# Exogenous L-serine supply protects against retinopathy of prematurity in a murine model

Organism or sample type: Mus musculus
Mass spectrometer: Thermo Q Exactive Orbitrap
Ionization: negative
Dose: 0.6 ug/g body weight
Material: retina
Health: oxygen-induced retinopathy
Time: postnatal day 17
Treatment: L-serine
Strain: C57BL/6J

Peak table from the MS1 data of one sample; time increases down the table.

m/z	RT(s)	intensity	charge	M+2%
196.8838	776	1.7e4	-	-
505.9869	777	2.4e4	-	-
216.9175	777	2.3e4	-	-
239.1136	777	1.6e4	-	-
344.0281	779	4.6e4	-	-
158.1170	779	3.7e4	-	-
432.0915	779	1.3e4	-	-
228.9197	780	2.3e4	-	-
246.0606	782	7.1e4	-	-
228.0500	782	4.5e4	-	-
296.0069	782	2.6e4	-	-
349.0529	782	2.4e4	-	-
288.9484	782	1.9e4	-	-
186.9634	782	1.2e4	-	-
91.0289	783	9.9e4	-	-
163.0609	783	8.0e4	-	-
121.0504	783	7.9e4	-	-
122.0345	783	6.8e4	-	-
148.0500	783	6.0e4	-	-
92.0241	783	5.9e4	-	-
157.0504	783	5.7e4	-	-
136.0501	783	5.6e4	-	-
130.0395	783	5.5e4	1	11
133.0504	783	5.4e4	-	-
120.0552	783	5.2e4	-	-
171.0661	783	5.2e4	-	-
90.0085	783	5.2e4	-	-
118.0396	783	4.7e4	-	-
134.0344	783	4.6e4	-	-
186.0770	783	4.0e4	-	-
159.0660	783	4.0e4	-	-
150.0656	783	4.0e4	-	-
175.0610	783	4.0e4	-	-
105.0444	783	4.0e4	-	-
82.0398	783	3.8e4	-	-
81.0445	783	3.3e4	-	-
123.0549	783	3.3e4	-	-
110.0346	783	3.1e4	-	-
108.0189	783	3.1e4	-	-
147.0660	783	3.1e4	-	-
172.0613	783	2.9e4	-	-
120.0188	783	2.6e4	-	-
189.0767	783	2.6e4	-	-
124.0501	783	2.6e4	-	-
82.0285	783	2.5e4	-	-
162.0658	783	2.5e4	-	-
190.0719	783	2.3e4	-	-
177.0766	783	2.3e4	-	-
160.0500	783	2.2e4	-	-
149.0452	783	2.2e4	-	-
116.0239	783	2.0e4	-	-
202.0719	783	2.0e4	-	-
213.0880	783	2.0e4	-	-
187.0611	783	1.9e4	-	-
138.0658	783	1.8e4	-	-
158.0456	783	1.8e4	-	-
121.0392	783	1.8e4	-	-
95.0238	783	1.8e4	-	-
119.0235	783	1.7e4	-	-
173.0453	783	1.7e4	-	-
146.0707	783	1.7e4	-	-
78.9709	783	1.6e4	-	-
146.0344	783	1.6e4	-	-
201.0768	783	1.6e4	-	-
161.0454	783	1.5e4	-	-
68.0129	783	1.5e4	-	-
184.0614	783	1.4e4	-	-
93.0081	783	1.4e4	-	-
173.0818	783	1.4e4	-	-
225.0881	783	1.3e4	-	-
185.0818	783	1.3e4	-	-
160.0613	783	1.3e4	-	-
214.0720	783	1.3e4	-	-
117.0192	783	1.3e4	-	-
174.0769	783	1.2e4	-	-
125.0341	783	1.2e4	-	-
155.0347	783	1.2e4	-	-
161.0817	783	1.2e4	-	-
154.9735	784	9.2e4	-	-
140.0409	784	5.4e4	-	-
219.9767	784	5.3e4	-	-
139.9810	784	4.4e4	-	-
78.9703	784	3.6e4	-	-
78.9453	784	2.9e4	-	-
198.0770	784	2.0e4	-	-
336.9985	784	1.5e4	-	-
216.0876	784	1.4e4	-	-
171.9090	784	1.3e4	-	-
183.0661	784	1.3e4	-	-
254.9899	786	2.5e4	-	-
141.0073	786	1.8e4	-	-
161.9922	786	1.6e4	-	-
80.9620	786	1.6e4	-	-
315.1064	787	7.4e4	-	-
353.0032	787	5.2e4	-	-
340.9964	787	4.4e4	-	-
303.0116	787	3.7e4	-	-
402.0097	787	2.5e4	-	-
309.5053	787	1.9e4	-	-
232.9511	787	1.5e4	-	-
444.0304	787	1.1e4	-	-
229.0452	789	8.0e4	1	-
742.0666	789	4.4e4	1	-
272.0642	789	2.9e4	-	-
113.0342	789	2.1e4	-	-
279.9437	789	1.5e4	-	-
268.0849	789	1.1e4	-	-
387.1164	790	6.8e4	1	-
166.0164	790	1.6e4	-	-
297.9543	791	4.5e4	-	-
102.0357	791	2.1e4	-	-
400.9882	791	1.2e4	-	-
195.0496	793	5.2e4	-	-
270.0277	793	2.0e4	-	-
261.8721	793	1.8e4	-	-
231.4057	793	1.2e4	-	-
84.0442	793	1.2e4	-	-
230.4071	794	3.5e4	-	-
165.9622	794	3.4e4	-	-
357.9968	794	1.5e4	-	-
135.0284	795	3.0e4	-	-
179.0545	795	1.5e4	-	-
244.0450	797	5.7e4	1	-
280.1026	797	4.7e4	-	-
102.0737	797	1.4e4	-	-
378.0794	797	1.3e4	-	-
293.0438	798	8.7e4	1	-
226.0344	798	1.2e4	-	-
183.9985	800	2.5e4	-	-
259.9694	802	3.1e4	-	-
298.0226	802	2.7e4	-	-
189.0390	802	2.3e4	-	-
523.0566	802	1.3e4	-	-
254.9121	803	6.3e4	-	-
429.0863	803	5.5e4	1	-
275.0163	803	2.8e4	-	-
235.0446	803	2.5e4	-	-
304.0596	803	1.5e4	-	-
184.9842	804	3.4e4	-	-
314.8790	804	2.7e4	-	-
314.0174	804	2.4e4	-	-
301.5299	804	2.2e4	-	-
305.0437	804	1.8e4	-	-
82.9529	804	1.3e4	-	-
274.8710	804	1.2e4	-	-
442.0512	804	1.2e4	-	-
252.9230	806	9.3e4	-	-
326.1864	806	3.8e4	-	-
312.8898	806	3.7e4	1	-
236.9014	806	3.4e4	-	-
116.9815	806	2.2e4	-	-
112.0390	806	2.1e4	-	-
215.9451	806	2.0e4	-	-
175.9450	806	1.5e4	-	-
273.0006	806	1.4e4	-	-
294.8792	806	1.1e4	-	-
289.1142	807	9.7e4	1	-
154.9458	807	6.5e4	-	-
126.9035	807	5.0e4	-	-
330.9004	807	2.4e4	-	-
216.9271	807	1.9e4	-	-
236.9866	807	1.7e4	-	-
298.1550	807	1.6e4	-	-
271.1037	807	1.4e4	-	-
485.1328	807	1.4e4	-	-
499.1484	807	1.2e4	-	-
302.0506	808	2.2e4	-	-
195.9044	808	2.1e4	-	-
350.1014	808	1.8e4	-	-
368.0216	808	1.7e4	-	-
94.9963	808	1.5e4	-	-
173.9560	808	1.2e4	-	-
248.0221	810	8.6e4	-	-
295.9652	810	3.4e4	-	-
323.0765	810	2.2e4	-	-
252.0292	810	1.5e4	-	-
117.9273	810	1.5e4	-	-
187.0234	810	1.2e4	-	-
204.0321	811	8.7e4	-	-
132.0288	811	7.1e4	-	-
145.0603	811	3.3e4	-	-
255.0739	811	2.0e4	-	-
126.0545	811	1.2e4	-	-
94.9628	812	1.5e4	-	-
280.0344	814	7.0e4	-	-
363.0335	814	2.3e4	-	-
152.0103	815	5.4e4	-	-
122.9838	817	8.7e4	-	-
95.9605	817	8.3e4	-	-
168.0416	817	2.2e4	-	-
96.9854	817	1.7e4	-	-
977.2740	817	1.4e4	-	-
794.2090	818	7.4e4	1	12
554.1215	818	3.2e4	1	-
306.0653	819	8.2e4	-	-
190.9693	819	6.9e4	-	-
272.0876	819	4.1e4	-	-
306.0752	819	3.8e4	-	-
306.5669	819	1.4e4	-	-
338.0474	819	1.4e4	-	-
610.8648	819	1.4e4	-	-
96.9505	819	1.4e4	-	-
132.0552	821	6.6e4	-	-
131.0348	821	6.2e4	-	-
633.1256	821	3.3e4	1	-
107.0430	821	3.3e4	-	-
157.0505	821	2.9e4	-	-
166.9736	821	2.8e4	-	-
171.0662	821	2.8e4	-	-
186.0772	821	2.5e4	-	-
159.0662	821	2.3e4	-	-
172.0614	821	1.7e4	-	-
107.0237	821	1.7e4	-	-
190.0721	821	1.3e4	-	-
611.4155	821	1.2e4	-	-
193.0249	821	1.2e4	-	-
191.0657	822	8.7e4	1	-
120.0189	822	2.6e4	-	-
111.0284	822	1.2e4	-	-
134.0345	824	2.4e4	-	-
105.0444	825	2.2e4	-	-
396.6004	825	1.9e4	-	-
154.9971	825	1.8e4	-	-
194.9448	825	1.4e4	-	-
293.9959	825	1.4e4	-	-
98.9725	825	1.1e4	-	-
147.0284	826	7.5e4	1	-
201.0366	826	4.0e4	-	-
379.0678	826	3.4e4	-	-
217.9878	826	3.3e4	-	-
125.0230	826	3.3e4	-	-
366.1076	826	2.9e4	-	-
320.0738	826	2.8e4	-	-
118.0396	826	2.6e4	-	-
278.9802	826	2.4e4	-	-
141.0178	826	2.0e4	-	-
235.0123	826	1.8e4	-	-
184.0615	826	1.4e4	-	-
530.1712	826	1.2e4	-	-
129.0179	827	1.0e5	-	-
154.0607	827	9.7e4	1	7
359.1184	827	6.2e4	1	-
361.0061	827	5.9e4	-	-
294.9921	827	5.1e4	-	-
146.0444	827	5.0e4	-	-
132.0288	827	4.1e4	-	-
221.0109	827	3.7e4	-	-
163.0719	827	3.6e4	-	-
283.0286	827	3.3e4	-	-
299.0136	827	2.2e4	-	-
360.0095	827	1.8e4	-	-
110.0710	827	1.6e4	-	-
99.0074	827	1.5e4	-	-
362.0495	827	1.5e4	-	-
362.1210	827	1.5e4	-	-
226.0951	827	1.4e4	-	-
295.9652	827	1.3e4	-	-
319.0358	827	1.2e4	-	-
304.0596	829	4.1e4	-	-
181.1081	829	1.2e4	-	-
190.9703	830	8.4e4	1	-
96.9511	830	1.3e4	-	-
237.0061	830	1.2e4	-	-
117.0179	832	2.8e4	-	-
266.0869	834	5.7e4	1	-
190.9715	835	6.0e4	-	-
265.1468	835	2.2e4	-	-
94.9964	835	1.5e4	-	-
176.9345	835	1.5e4	-	-
358.0533	836	1.6e4	-	-
274.1398	836	1.2e4	-	-
191.0655	839	6.0e4	-	-
376.0982	839	1.3e4	-	-
422.0862	840	6.6e4	1	-
87.0075	840	6.1e4	-	-
404.1297	841	3.4e4	-	-
134.0457	843	3.4e4	-	-
260.1240	843	3.3e4	-	-
109.0393	844	8.3e4	1	-
145.0505	844	6.2e4	1	-
131.0348	844	5.8e4	-	-
91.0289	844	4.5e4	-	-
121.0505	844	4.1e4	-	-
163.0611	844	3.4e4	-	-
122.0345	844	3.3e4	-	-
120.0553	844	2.9e4	-	-
133.0505	844	2.4e4	-	-
108.0189	844	2.0e4	-	-
175.0612	844	1.8e4	-	-
95.0238	844	1.5e4	-	-
172.0614	844	1.5e4	-	-
148.0502	845	2.8e4	-	-
92.0242	845	2.8e4	-	-
130.0396	845	2.8e4	-	-
136.0502	845	2.5e4	-	-
90.0085	845	2.4e4	-	-
110.0346	845	2.0e4	-	-
150.0657	845	1.8e4	-	-
162.0658	845	1.7e4	-	-
149.0454	845	1.4e4	-	-
140.0103	847	6.9e4	-	-
203.0183	847	1.3e4	-	-
328.0450	848	6.9e4	1	-
194.9383	851	1.8e4	-	-
85.9983	851	1.3e4	-	-
297.9714	851	1.1e4	-	-
87.0075	855	5.0e4	-	-
320.9770	855	1.6e4	-	-
274.1398	856	3.2e4	-	-
94.9957	856	2.1e4	-	-
118.9168	857	3.4e4	-	-
254.9120	857	2.1e4	-	-
108.0190	857	1.4e4	-	-
432.1246	859	8.3e4	1	-
740.1864	859	8.1e4	1	10
369.5886	859	4.0e4	2	-
122.0345	859	2.6e4	-	-
136.0502	859	2.5e4	-	-
90.0085	859	1.9e4	-	-
234.9124	860	8.7e4	-	-
497.0643	860	2.5e4	-	-
175.9450	860	1.2e4	-	-
143.9142	863	3.4e4	-	-
216.9271	864	1.7e4	-	-
118.0495	866	2.0e4	-	-
94.9628	867	2.0e4	-	-
239.1137	868	3.1e4	-	-
191.0652	870	2.8e4	-	-
94.9957	871	2.0e4	-	-
119.9746	871	1.5e4	-	-
99.9245	874	5.8e4	-	-
156.9427	874	1.5e4	-	-
116.9038	874	1.2e4	-	-
118.9255	877	2.6e4	-	-
94.9962	878	2.3e4	-	-
116.9501	878	1.2e4	-	-
134.0457	879	1.3e4	-	-
265.1468	881	3.2e4	-	-
94.9622	881	2.3e4	-	-
156.9427	881	1.7e4	-	-
177.9017	881	1.6e4	-	-
330.9004	885	1.9e4	-	-
176.8938	885	1.4e4	-	-
196.8934	888	2.5e4	-	-
535.5845	889	7.9e4	1	-
260.5119	889	3.6e4	2	-
308.5058	889	2.0e4	-	-
522.0321	889	1.7e4	-	-
208.5334	889	1.6e4	-	-
139.0056	889	1.2e4	-	-
252.9230	890	7.8e4	-	-
231.0301	890	6.7e4	2	-
269.5172	890	5.9e4	2	-
484.0474	890	4.7e4	-	-
312.8898	890	2.9e4	-	-
546.0742	890	2.4e4	2	-
356.3862	890	2.2e4	3	-
499.1483	890	1.6e4	-	-
134.0458	890	1.5e4	-	-
382.0993	890	1.5e4	-	-
240.8695	892	3.1e4	-	-
237.8699	892	2.4e4	-	-
234.8708	892	2.1e4	-	-
238.8688	892	2.0e4	-	-
236.8691	892	1.3e4	-	-
298.0228	892	1.2e4	-	-
242.8715	892	1.2e4	-	-
156.9428	893	1.5e4	-	-
190.9712	895	1.7e4	-	-
191.0672	895	1.5e4	-	-
665.2132	896	2.2e4	1	-
79.9561	896	1.9e4	-	-
114.9317	897	6.9e4	-	-
135.0284	902	2.3e4	-	-
204.9119	903	1.3e4	-	-
196.9274	906	2.0e4	-	-
273.8821	907	1.7e4	-	-
172.9154	907	1.2e4	-	-
165.0179	908	3.0e4	-	-
156.9427	908	2.6e4	-	-
274.9052	908	1.2e4	-	-
195.0495	910	4.6e4	-	-
209.0077	910	3.1e4	-	-
121.0281	910	1.6e4	-	-
272.8821	913	8.1e4	-	-
192.9099	913	4.8e4	-	-
273.8899	913	3.0e4	-	-
236.9515	913	2.3e4	-	-
237.9064	914	3.8e4	-	-
310.9008	914	3.0e4	-	-
196.9012	914	2.5e4	-	-
203.1023	914	2.1e4	-	-
256.9598	915	1.5e4	-	-
513.1638	915	1.4e4	-	-
94.9962	917	2.5e4	-	-
196.9747	917	2.2e4	-	-
485.1327	918	1.7e4	-	-
196.9032	918	1.4e4	-	-
210.9125	918	1.3e4	-	-
521.9822	919	2.5e4	-	-
